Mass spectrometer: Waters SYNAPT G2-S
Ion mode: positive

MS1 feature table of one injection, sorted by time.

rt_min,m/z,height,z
8.45,600.470,3.7e2,-
8.45,507.365,3.6e2,-
8.47,508.376,6.9e3,-
8.47,227.201,4.9e3,1
8.47,228.232,2.3e3,-
8.47,810.557,6.9e2,-
8.47,415.248,5.3e2,-
8.47,468.388,4.2e2,-
8.47,512.410,3.6e2,1
8.47,499.411,3.5e2,-
8.49,613.057,2.6e3,-
8.49,722.504,1.5e3,-
8.49,766.529,1.2e3,-
8.49,730.489,5.3e2,-
8.50,634.452,2.6e3,-
8.50,678.477,1.7e3,1
8.50,646.459,5.8e2,-
8.50,686.469,5.0e2,-
8.50,329.190,4.1e2,-
8.52,590.424,3.3e3,1
8.52,313.213,1.6e3,-
8.52,642.443,7.1e2,1
8.52,598.414,5.3e2,-
8.54,546.399,3.2e3,1
8.54,502.373,2.5e3,1
8.54,268.299,2.3e3,-
8.54,331.224,2.2e3,-
8.54,458.346,1.1e3,1
8.54,646.451,6.0e2,-
8.54,291.230,4.8e2,-
8.54,668.467,4.1e2,-
8.55,375.250,1.1e3,-
8.55,614.484,9.8e2,-
8.55,441.322,9.5e2,-
8.55,485.346,6.9e2,-
8.55,602.428,6.7e2,2
8.55,397.297,5.2e2,-
8.55,271.155,4.9e2,-
8.55,397.290,4.5e2,-
8.57,622.406,3.3e3,-
8.57,311.294,2.1e3,-
8.57,306.278,6.2e2,-
8.57,595.420,5.7e2,-
8.57,391.225,3.9e2,-
8.59,350.267,2.4e3,-
8.59,366.240,1.1e3,-
8.59,337.272,6.8e2,-
8.59,580.415,6.8e2,-
8.59,604.336,3.8e2,-
8.61,309.204,1.5e3,-
8.61,369.347,8.0e2,-
8.61,690.482,6.3e2,2
8.61,558.906,3.7e2,-
8.61,712.993,3.5e2,-
8.63,312.363,7.4e3,1
8.63,363.251,1.5e3,-
8.63,428.373,1.4e3,-
8.63,379.225,8.7e2,-
8.63,485.356,4.4e2,-
8.65,400.379,3.3e3,-
8.65,282.279,1.4e3,-
8.65,624.440,6.8e2,2
8.65,646.455,6.1e2,2
8.67,592.398,1.2e3,1
8.67,315.229,6.3e2,-
8.67,594.416,5.3e2,-
8.69,297.241,2.7e3,-
8.69,558.403,7.0e2,-
8.69,776.560,3.8e2,-
8.70,732.548,2.3e3,1
8.70,228.233,1.0e3,-
8.70,669.507,3.8e2,-
8.72,688.521,3.1e3,-
8.72,283.265,5.1e2,-
8.72,514.376,4.5e2,-
8.72,536.388,4.5e2,-
8.74,600.468,5.6e3,-
8.74,644.494,3.6e3,1
8.74,383.363,7.7e2,-
8.74,492.364,4.6e2,1
8.74,333.301,3.6e2,-
8.75,672.524,1.5e3,-
8.75,606.414,1.4e3,-
8.75,444.405,8.0e2,-
8.77,451.363,4.7e3,-
8.77,495.389,2.1e3,-
8.77,737.261,1.3e3,1
8.77,533.342,6.7e2,-
8.77,239.149,4.1e2,-
8.77,423.270,3.7e2,-
8.77,283.174,3.7e2,-
8.79,297.240,7.0e3,-
8.79,341.267,5.6e3,1
8.79,424.364,5.3e3,-
8.79,151.097,2.3e3,-
8.79,195.123,1.7e3,-
8.79,357.239,1.7e3,-
8.79,133.086,1.4e3,-
8.79,429.261,1.2e3,-
8.79,313.214,7.9e2,-
